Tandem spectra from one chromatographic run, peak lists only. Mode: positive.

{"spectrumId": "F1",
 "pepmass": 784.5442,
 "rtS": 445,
 "Mz": [56.905,61.897,83.876,106.065,107.060,121.859,122.098,123.093,124.085,252.045,422.832,436.021,439.203,495.265,497.258,551.324,607.387,608.389,649.465,663.454,685.443,686.415],
 "intensity": [87,109,92,80,83,80,999,313,160,85,88,85,107,359,141,173,104,122,85,109,158,92]}

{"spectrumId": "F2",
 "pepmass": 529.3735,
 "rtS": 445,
 "Mz": [105.071,110.100,134.099,139.129,152.062,164.870,165.034,175.182,184.869,193.152,212.111,224.111,291.194,293.188,371.222,422.153,428.243,469.350,526.406,527.328,527.385,529.370],
 "intensity": [171,190,140,220,171,228,209,140,148,152,144,152,182,137,160,137,156,167,163,140,171,999]}

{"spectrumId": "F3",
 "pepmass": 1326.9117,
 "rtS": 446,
 "Mz": [243.946,383.140,439.197,440.213,495.264,495.414,496.266,497.275,551.327,552.329,553.328,553.383,607.388,608.387,608.451,609.400,663.001,663.448,664.286,664.454,670.945,686.419],
 "intensity": [95,69,67,80,495,72,229,115,708,411,100,67,999,368,77,89,62,727,77,587,70,83]}

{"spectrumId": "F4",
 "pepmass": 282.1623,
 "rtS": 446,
 "Mz": [105.071,107.048,119.087,120.054,123.081,135.116,155.084,167.070,178.145,180.080,182.087,183.068,184.068,196.071,197.083,198.089,211.120,226.096,227.099,238.101,266.130,282.160],
 "intensity": [218,218,359,461,230,151,156,141,141,230,136,423,236,207,172,200,136,999,154,207,151,356]}

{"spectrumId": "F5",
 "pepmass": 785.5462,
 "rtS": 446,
 "Mz": [107.073,107.967,120.995,122.097,123.094,124.087,301.002,327.083,383.132,384.144,431.276,439.199,495.267,497.261,503.267,551.330,607.394,607.435,663.433,685.417,686.431,741.335],
 "intensity": [54,48,49,999,225,186,69,54,48,81,47,101,77,79,53,80,75,67,79,134,62,56]}

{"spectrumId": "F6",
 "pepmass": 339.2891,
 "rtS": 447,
 "Mz": [95.087,96.083,109.098,111.113,121.100,123.119,125.135,131.086,136.961,149.127,185.119,189.093,198.126,226.163,240.150,302.222,303.271,309.070,322.248],
 "intensity": [785,731,660,606,696,803,464,981,518,999,874,392,803,518,500,696,839,624,553]}

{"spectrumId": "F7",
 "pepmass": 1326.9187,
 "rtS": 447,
 "Mz": [107.967,363.182,383.141,435.128,439.199,446.750,489.015,495.263,496.272,497.273,551.324,552.330,553.333,607.390,608.394,609.405,662.401,662.955,663.452,664.456,664.570,665.458],
 "intensity": [65,63,77,72,213,75,64,659,259,89,636,319,117,802,403,89,112,69,999,481,74,227]}

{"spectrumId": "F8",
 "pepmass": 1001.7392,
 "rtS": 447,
 "Mz": [129.989,336.164,336.851,337.878,339.288,340.286,341.287,342.276,344.148,410.180,414.682,439.197,477.026,495.271,551.315,607.398,608.405,663.447,665.453,685.429,686.429,687.428],
 "intensity": [38,34,36,44,999,233,57,64,36,33,35,47,35,83,101,55,44,85,33,236,119,37]}

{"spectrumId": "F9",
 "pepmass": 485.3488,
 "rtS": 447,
 "Mz": [77.003,111.115,150.103,184.172,204.135,219.072,237.183,249.146,287.197,294.945,318.326,351.191,357.203,357.907,359.739,383.279,386.226,404.400,439.339,448.452,482.243,485.345],
 "intensity": [141,189,167,210,137,154,223,154,176,141,159,159,180,171,141,176,210,176,171,189,141,999]}

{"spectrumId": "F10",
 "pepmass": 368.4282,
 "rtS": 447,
 "Mz": [105.067,123.048,123.119,135.122,143.112,163.147,181.095,184.880,185.110,205.194,212.134,258.049,274.882,276.184,306.242,350.233,366.242,366.269,368.426],
 "intensity": [420,392,355,355,523,383,588,401,280,308,373,411,290,401,308,439,290,401,999]}

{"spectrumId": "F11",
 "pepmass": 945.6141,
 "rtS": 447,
 "Mz": [197.871,279.135,282.083,282.160,285.137,285.199,286.212,332.924,438.910,439.205,495.259,496.267,497.316,551.335,552.317,565.424,607.384,608.385,663.442,685.277,685.420,691.413],
 "intensity": [260,242,228,735,433,406,347,228,274,524,999,885,228,743,265,297,625,534,488,233,584,242]}

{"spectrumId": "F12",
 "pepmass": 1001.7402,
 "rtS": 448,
 "Mz": [174.022,283.190,336.814,339.177,339.286,340.290,341.219,341.294,342.244,344.828,439.196,495.263,496.277,551.330,552.322,607.397,609.387,663.410,663.455,685.430,686.439,687.428],
 "intensity": [27,33,28,50,999,299,26,40,39,32,36,75,46,41,40,31,29,27,27,212,94,37]}

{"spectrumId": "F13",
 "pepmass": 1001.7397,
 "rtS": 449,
 "Mz": [135.004,147.116,276.201,337.107,337.208,339.285,339.394,340.290,341.287,341.295,439.209,495.261,496.264,551.325,552.332,607.391,608.392,609.389,663.455,664.488,685.434,686.436],
 "intensity": [45,57,45,59,48,999,49,312,55,70,95,92,48,83,47,91,56,45,149,45,184,63]}

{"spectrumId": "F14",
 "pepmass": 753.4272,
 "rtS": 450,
 "Mz": [94.064,95.074,129.988,203.175,402.202,419.243,439.207,495.321,496.291,515.354,663.442,674.039,685.435,686.431,687.393,688.447,691.900,712.967,749.537,750.542,750.989,751.029],
 "intensity": [428,225,176,210,158,173,161,161,203,165,169,180,999,751,161,255,192,184,409,484,229,161]}

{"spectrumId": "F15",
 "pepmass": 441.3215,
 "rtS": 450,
 "Mz": [85.863,97.016,139.126,172.114,173.139,191.140,223.031,262.050,264.034,271.112,278.080,280.061,323.174,325.159,328.040,352.679,353.181,353.677,354.171,354.679,395.302,418.062],
 "intensity": [421,322,296,302,289,408,289,657,302,526,394,289,289,375,289,940,335,999,749,644,302,355]}

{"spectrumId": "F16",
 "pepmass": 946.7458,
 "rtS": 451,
 "Mz": [279.159,281.138,285.192,307.102,363.169,364.207,383.141,419.239,439.204,440.208,475.233,495.265,496.267,519.262,551.329,552.326,607.387,608.393,609.392,613.326,663.455,685.434],
 "intensity": [101,144,127,116,203,101,179,227,313,114,99,570,233,104,490,190,999,347,108,99,225,306]}

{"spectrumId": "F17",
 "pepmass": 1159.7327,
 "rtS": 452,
 "Mz": [215.078,292.867,383.692,441.211,494.467,495.263,496.268,496.371,497.275,497.440,498.284,499.293,499.426,501.348,501.399,515.287,519.271,664.451,684.755,685.435,686.438,687.444],
 "intensity": [27,28,32,64,29,61,31,26,372,35,91,31,37,27,52,28,31,29,28,999,479,71]}

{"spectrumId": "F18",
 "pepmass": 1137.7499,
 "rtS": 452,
 "Mz": [147.122,307.104,419.231,439.203,473.370,479.269,480.288,495.265,496.267,497.269,519.237,551.326,552.333,553.337,607.384,608.390,609.369,663.447,664.455,665.457,685.429,686.442],
 "intensity": [107,115,161,410,109,501,112,832,232,99,101,908,376,354,999,441,133,884,280,164,370,282]}

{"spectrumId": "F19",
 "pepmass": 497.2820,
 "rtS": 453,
 "Mz": [120.082,121.096,134.097,135.109,172.108,217.200,309.119,318.799,354.317,374.851,385.147,401.145,414.006,441.217,442.236,455.276,459.234,476.931,494.820,495.262,495.357,497.278],
 "intensity": [182,134,175,151,199,137,148,137,168,168,137,192,137,834,220,175,168,144,155,196,247,999]}

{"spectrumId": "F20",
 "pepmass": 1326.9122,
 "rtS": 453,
 "Mz": [439.200,440.204,495.264,496.268,497.267,497.272,498.282,499.484,551.326,552.332,553.335,607.387,608.391,608.554,609.399,663.453,664.455,665.456,666.453,667.444,685.440,686.443],
 "intensity": [119,39,661,192,47,48,28,34,740,370,47,682,250,31,85,999,418,198,69,30,36,36]}

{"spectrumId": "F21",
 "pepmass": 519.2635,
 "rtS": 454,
 "Mz": [124.017,251.049,251.140,263.135,270.076,289.112,305.842,307.093,307.117,391.037,401.233,402.225,403.304,431.781,467.873,479.267,480.266,517.295,517.373,517.427,517.473,519.259],
 "intensity": [61,113,93,57,59,55,55,60,56,78,76,88,60,70,55,509,117,60,57,89,60,999]}

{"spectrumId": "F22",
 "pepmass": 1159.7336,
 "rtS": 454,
 "Mz": [235.058,441.221,465.242,493.396,495.264,495.357,496.258,496.348,496.499,497.274,498.278,499.303,499.396,517.050,527.370,612.375,650.323,669.963,685.432,686.289,686.438,687.438],
 "intensity": [26,33,29,28,92,54,32,44,26,382,106,39,31,27,26,27,28,29,999,26,398,83]}

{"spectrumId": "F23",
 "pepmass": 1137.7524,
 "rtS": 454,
 "Mz": [251.044,401.222,402.228,439.200,457.291,458.281,475.399,479.267,480.270,495.266,496.269,551.328,552.327,607.391,608.388,609.403,663.452,664.455,665.454,685.435,686.438,687.451],
 "intensity": [64,77,63,87,76,49,62,999,199,376,147,433,116,524,207,48,253,173,62,669,264,77]}

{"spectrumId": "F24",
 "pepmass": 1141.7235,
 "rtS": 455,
 "Mz": [243.950,436.475,439.215,440.197,479.265,480.269,482.461,484.484,495.263,496.264,497.274,551.326,552.327,589.847,607.386,608.388,663.445,664.447,665.460,685.435,686.439,726.042],
 "intensity": [70,77,313,103,999,417,82,73,610,235,93,267,301,73,367,151,393,227,95,698,218,76]}

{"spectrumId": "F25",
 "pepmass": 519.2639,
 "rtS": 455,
 "Mz": [131.084,132.093,137.061,140.961,151.143,238.257,251.044,251.141,252.058,291.303,311.201,347.260,355.802,363.170,444.088,460.361,479.163,479.265,479.273,480.264,517.446,519.260],
 "intensity": [66,71,71,84,96,89,69,121,74,83,66,71,78,94,84,69,79,205,160,170,107,999]}

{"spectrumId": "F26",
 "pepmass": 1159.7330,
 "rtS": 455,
 "Mz": [185.891,226.948,309.826,312.213,495.373,495.440,497.277,497.338,497.383,497.444,498.283,498.385,499.371,500.383,552.333,683.789,685.179,685.434,686.264,686.358,686.437,687.444],
 "intensity": [29,37,31,28,42,29,215,51,50,40,87,48,38,47,41,36,29,999,31,50,390,108]}

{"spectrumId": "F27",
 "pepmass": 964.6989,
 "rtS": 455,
 "Mz": [113.068,127.151,151.977,154.089,270.187,299.152,299.217,301.140,302.132,302.248,303.247,304.250,304.299,422.828,520.250,685.428,686.426,686.452,687.426,692.387,699.886,714.962],
 "intensity": [37,38,38,44,39,48,57,61,45,999,296,71,42,38,38,155,67,68,66,45,39,38]}

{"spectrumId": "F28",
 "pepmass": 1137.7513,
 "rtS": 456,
 "Mz": [307.105,383.130,418.664,422.783,439.206,440.209,473.383,479.273,495.267,496.267,551.328,552.330,553.336,607.389,608.395,609.397,663.448,664.449,665.461,666.458,685.431,686.437],
 "intensity": [123,105,105,109,328,188,131,407,729,512,698,228,272,945,354,198,999,252,184,131,394,112]}

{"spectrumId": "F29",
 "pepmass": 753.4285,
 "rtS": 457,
 "Mz": [94.067,188.156,223.005,232.083,312.199,450.283,459.272,491.942,495.283,647.417,648.424,649.435,685.434,686.431,687.431,688.423,688.456,691.399,691.913,693.928,735.467,751.502],
 "intensity": [132,94,105,116,119,125,94,98,105,125,146,107,999,331,182,146,105,178,110,103,110,116]}

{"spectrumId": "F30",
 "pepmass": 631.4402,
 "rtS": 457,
 "Mz": [138.091,151.070,217.161,225.063,226.963,251.088,263.164,268.916,270.034,348.147,357.072,361.016,389.264,425.115,439.227,476.118,503.871,572.374,585.428,586.425,629.430,631.437],
 "intensity": [70,82,68,76,92,74,119,72,103,103,72,90,105,70,72,84,78,74,131,72,86,999]}

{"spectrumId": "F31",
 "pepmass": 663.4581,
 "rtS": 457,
 "Mz": [147.117,251.046,307.107,327.078,328.080,329.081,363.170,383.141,384.145,385.147,439.203,440.205,441.212,495.266,496.268,497.271,551.326,552.331,553.332,607.389,608.392,663.450],
 "intensity": [43,70,44,355,55,16,27,594,140,25,675,249,37,999,356,62,418,197,29,94,65,14]}

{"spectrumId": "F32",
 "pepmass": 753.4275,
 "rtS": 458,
 "Mz": [94.066,233.164,447.159,534.324,535.293,592.363,647.400,647.440,648.438,685.431,686.438,687.444,687.482,691.414,700.446,720.342,720.379,721.111,721.377,749.514,750.989,751.553],
 "intensity": [245,150,164,150,217,147,304,164,185,999,978,230,178,353,192,154,175,182,227,150,161,185]}

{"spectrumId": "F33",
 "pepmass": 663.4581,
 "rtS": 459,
 "Mz": [147.118,251.047,252.051,307.109,308.115,327.078,328.082,363.174,383.142,384.144,385.147,439.204,440.206,441.209,495.266,496.269,497.270,551.328,552.330,553.330,607.390,608.389],
 "intensity": [31,85,15,41,12,365,59,10,597,159,19,799,238,55,999,330,60,345,161,32,113,60]}

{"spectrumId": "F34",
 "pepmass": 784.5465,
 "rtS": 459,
 "Mz": [60.046,75.109,105.063,106.064,120.055,121.072,122.097,123.095,124.086,188.082,375.063,439.212,495.264,549.313,551.324,551.335,552.328,552.387,607.392,608.377,663.449,685.437],
 "intensity": [30,35,37,58,30,36,999,109,131,33,33,75,104,36,47,39,42,32,64,47,40,93]}

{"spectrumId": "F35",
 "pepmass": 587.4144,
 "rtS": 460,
 "Mz": [169.023,214.151,245.114,274.926,313.255,324.209,383.041,511.350,519.254,520.269,532.410,534.538,537.556,541.379,548.185,549.280,553.206,584.350,584.398,584.898,585.462,587.413],
 "intensity": [150,120,116,146,165,128,124,109,124,176,139,158,184,113,113,158,146,210,195,124,116,999]}

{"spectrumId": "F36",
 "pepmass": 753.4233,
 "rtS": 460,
 "Mz": [94.066,117.091,282.290,420.748,461.144,479.229,495.267,647.411,648.407,651.252,662.461,682.405,685.434,686.438,687.441,688.435,691.466,691.903,692.416,692.923,720.374,751.004],
 "intensity": [280,102,106,102,115,102,231,164,172,108,145,100,999,315,168,137,147,180,166,121,125,162]}

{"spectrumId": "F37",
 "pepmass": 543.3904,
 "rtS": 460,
 "Mz": [96.082,116.059,124.115,173.097,176.814,188.858,192.190,215.183,228.170,234.143,258.228,287.258,319.080,329.311,361.164,479.372,484.081,495.365,518.794,539.871,541.449,543.389],
 "intensity": [149,138,127,115,82,104,127,107,96,79,79,104,90,82,149,93,90,98,118,93,107,999]}

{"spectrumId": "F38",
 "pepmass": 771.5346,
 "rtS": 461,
 "Mz": [107.072,108.081,109.077,110.056,114.087,183.104,194.027,196.056,211.037,220.184,409.254,431.276,439.197,439.244,495.263,547.379,551.326,552.338,685.432,686.426,698.975,771.542],
 "intensity": [154,999,412,131,122,145,134,160,131,148,209,154,119,128,168,125,261,160,354,232,128,163]}

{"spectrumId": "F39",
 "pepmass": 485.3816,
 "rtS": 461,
 "Mz": [75.071,119.089,121.104,147.124,149.134,173.128,190.091,207.224,215.178,218.131,233.164,300.840,327.752,333.081,368.260,393.208,414.326,441.232,468.433,468.467,483.692,485.379],
 "intensity": [176,181,214,171,214,219,162,271,209,152,228,162,185,162,190,143,166,195,257,157,157,999]}

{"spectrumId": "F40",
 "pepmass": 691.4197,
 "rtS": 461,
 "Mz": [131.097,311.299,439.186,439.824,495.263,505.910,513.315,597.052,602.413,646.435,648.537,649.379,652.939,672.841,684.591,686.874,687.445,687.606,688.352,688.442,688.564,689.448],
 "intensity": [97,101,68,63,75,70,64,66,85,64,88,68,105,66,72,88,537,72,97,999,64,328]}

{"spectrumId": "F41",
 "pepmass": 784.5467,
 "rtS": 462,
 "Mz": [77.104,98.027,107.075,118.913,122.097,123.096,124.087,125.091,177.121,226.957,361.281,383.134,439.199,440.219,495.264,496.270,551.329,552.330,607.388,663.457,664.925,685.439],
 "intensity": [33,31,95,32,999,168,278,54,31,34,35,38,79,36,141,98,62,49,124,34,31,71]}

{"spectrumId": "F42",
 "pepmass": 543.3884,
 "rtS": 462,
 "Mz": [58.919,107.088,162.127,174.067,209.050,212.132,237.116,241.123,260.173,307.239,367.264,377.271,386.215,403.317,464.294,469.890,495.498,505.360,516.852,540.333,541.444,543.382],
 "intensity": [186,128,186,212,217,186,159,221,141,119,137,195,159,164,150,133,141,256,119,221,261,999]}

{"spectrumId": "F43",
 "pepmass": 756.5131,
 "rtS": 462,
 "Mz": [82.981,94.066,96.058,252.918,438.290,439.211,476.275,527.251,536.265,536.367,572.474,592.370,647.420,685.430,685.499,686.438,687.438,692.423,692.903,722.395,752.983,753.989],
 "intensity": [222,811,213,209,260,188,213,179,179,184,192,192,213,999,222,598,589,333,346,201,243,235]}

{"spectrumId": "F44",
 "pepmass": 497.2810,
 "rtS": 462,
 "Mz": [110.073,143.859,161.127,170.995,184.881,218.878,235.052,253.231,265.306,299.258,300.285,305.682,363.786,371.368,401.113,409.713,420.095,441.221,442.215,447.387,455.315,497.275],
 "intensity": [454,291,372,336,300,309,390,318,381,263,354,245,254,427,418,245,500,726,291,363,281,999]}

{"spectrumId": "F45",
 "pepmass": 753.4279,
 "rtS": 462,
 "Mz": [78.086,94.066,173.105,419.757,495.262,591.366,627.250,664.335,684.471,684.987,685.432,686.434,687.416,687.471,688.429,691.418,691.921,692.903,720.386,738.478,748.866,751.506],
 "intensity": [98,187,86,84,140,104,106,128,100,100,999,383,114,100,108,84,130,104,128,84,98,118]}

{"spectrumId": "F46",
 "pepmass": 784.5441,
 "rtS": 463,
 "Mz": [71.047,93.944,107.073,122.097,123.097,124.089,242.017,310.342,383.139,439.217,466.277,495.269,496.264,551.327,552.334,606.456,607.390,608.383,609.367,663.447,686.504],
 "intensity": [27,34,80,999,140,205,27,32,42,51,26,53,64,105,44,27,61,48,38,29,26]}

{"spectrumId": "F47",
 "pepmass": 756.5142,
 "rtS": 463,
 "Mz": [54.923,94.044,94.066,175.138,256.963,383.140,439.228,507.923,544.403,569.730,606.387,647.426,648.300,663.451,664.335,685.357,685.431,686.434,688.441,693.829,720.408,737.343],
 "intensity": [193,214,735,193,193,222,227,227,197,206,206,264,231,273,210,197,999,739,231,231,189,206]}

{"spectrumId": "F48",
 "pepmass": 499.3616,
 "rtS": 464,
 "Mz": [105.067,107.080,109.096,121.006,139.037,144.024,173.131,177.113,193.091,205.189,316.189,340.316,342.393,367.226,371.158,381.229,384.203,441.237,478.367,483.447,497.276,499.360],
 "intensity": [377,261,292,330,384,415,284,361,338,269,369,269,330,261,277,323,292,377,400,269,338,999]}

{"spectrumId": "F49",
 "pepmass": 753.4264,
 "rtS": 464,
 "Mz": [94.066,203.181,231.123,288.007,338.878,423.275,551.334,552.331,592.364,607.407,647.412,648.239,648.417,685.437,686.425,691.409,692.401,692.895,720.348,722.384,749.493,751.514],
 "intensity": [384,155,144,124,163,163,204,174,130,163,177,138,212,999,563,146,127,149,166,166,174,218]}

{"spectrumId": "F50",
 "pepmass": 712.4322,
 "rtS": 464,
 "Mz": [237.079,243.186,320.008,346.783,392.231,479.238,481.258,495.249,584.220,608.236,608.392,647.421,647.494,648.424,664.304,674.924,681.429,687.467,691.419,692.959,704.341,709.460],
 "intensity": [276,383,276,364,276,402,314,283,320,295,553,999,283,716,396,295,295,283,295,289,484,346]}

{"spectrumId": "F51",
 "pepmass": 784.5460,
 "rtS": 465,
 "Mz": [53.956,74.961,106.066,107.074,113.041,119.057,121.089,122.011,122.097,123.095,124.088,327.080,383.118,384.141,439.205,450.947,495.269,496.276,551.324,607.385,608.395,647.394],
 "intensity": [22,22,49,64,24,21,21,23,999,174,155,24,25,27,46,21,43,33,60,70,51,33]}

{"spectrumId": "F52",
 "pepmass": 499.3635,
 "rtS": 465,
 "Mz": [109.098,144.024,195.121,205.198,229.205,246.190,259.048,281.896,327.072,352.685,381.225,397.272,427.277,441.249,453.367,481.170,496.828,497.259,497.295,497.365,497.399,499.363],
 "intensity": [61,215,215,199,221,188,199,155,215,171,105,77,149,254,182,149,309,127,155,166,226,999]}

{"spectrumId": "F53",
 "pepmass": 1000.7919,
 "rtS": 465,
 "Mz": [235.140,325.314,328.264,338.260,339.259,341.256,349.121,364.185,439.205,440.215,495.265,496.259,497.273,551.329,552.338,607.392,608.387,609.398,663.450,664.457,665.438,685.432],
 "intensity": [163,172,163,181,178,196,157,154,300,169,999,519,208,809,338,489,468,172,513,300,184,219]}

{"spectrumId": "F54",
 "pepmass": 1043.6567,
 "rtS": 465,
 "Mz": [383.266,383.297,386.337,551.332,647.417,663.299,664.452,685.419,685.425,686.427,691.413,691.917,692.415,692.908,693.414,693.913,694.422,694.903,701.936,706.348,720.383,721.381],
 "intensity": [117,150,134,119,263,122,144,207,141,129,916,999,673,406,460,228,214,172,173,172,308,153]}

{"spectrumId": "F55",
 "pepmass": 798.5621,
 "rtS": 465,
 "Mz": [130.158,131.050,132.991,133.078,134.083,134.090,134.118,135.002,135.055,135.099,136.113,137.110,138.058,185.103,284.153,423.279,439.201,520.255,607.385,684.560,794.641,795.539],
 "intensity": [121,119,126,117,164,154,129,203,117,179,999,771,119,129,117,112,117,112,159,114,119,156]}

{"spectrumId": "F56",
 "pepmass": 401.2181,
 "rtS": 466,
 "Mz": [132.095,141.991,147.136,186.122,191.140,210.031,215.046,218.043,221.021,225.066,240.157,273.059,278.076,287.217,291.080,324.880,325.140,342.021,344.666,345.146,346.178,352.676],
 "intensity": [484,620,526,494,925,484,505,599,505,536,494,494,505,526,999,505,610,505,526,484,536,894]}

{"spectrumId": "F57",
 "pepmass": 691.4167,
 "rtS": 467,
 "Mz": [208.030,241.111,249.159,327.072,411.956,439.207,495.263,498.258,551.311,605.451,607.386,607.392,622.901,654.858,660.396,662.044,687.442,687.943,688.121,688.448,689.446,691.414],
 "intensity": [110,102,97,141,102,87,102,90,164,90,87,108,113,97,90,95,860,151,113,999,423,100]}

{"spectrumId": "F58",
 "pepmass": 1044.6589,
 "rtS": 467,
 "Mz": [264.037,326.198,379.305,380.299,382.313,383.279,389.292,495.269,591.345,647.416,648.435,649.433,664.298,665.336,685.426,691.412,691.915,692.412,692.908,693.420,700.924,1042.659],
 "intensity": [266,266,359,384,466,374,456,374,312,379,364,338,323,287,574,999,697,979,589,435,307,282]}

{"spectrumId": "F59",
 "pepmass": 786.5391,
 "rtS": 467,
 "Mz": [107.075,108.075,122.098,123.040,123.097,124.089,125.091,327.073,383.141,439.208,440.215,478.715,495.266,496.266,535.547,551.326,552.336,553.299,607.394,607.657,608.397,663.450],
 "intensity": [31,45,999,24,223,301,60,33,45,111,53,29,174,50,24,94,68,28,122,24,61,43]}

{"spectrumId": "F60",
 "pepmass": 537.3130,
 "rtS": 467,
 "Mz": [184.161,217.077,248.776,251.041,282.279,283.238,283.291,284.945,297.220,301.154,316.076,329.091,342.990,364.193,390.046,441.232,462.362,478.288,497.267,518.205,535.390,537.308],
 "intensity": [146,115,152,140,218,106,143,103,171,106,106,149,140,177,100,112,96,96,118,125,96,999]}

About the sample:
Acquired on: maXis
Sample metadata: extract: methanol; run type: standard; dose: 10 µM
Study: NIH Pharmacologically Active Library
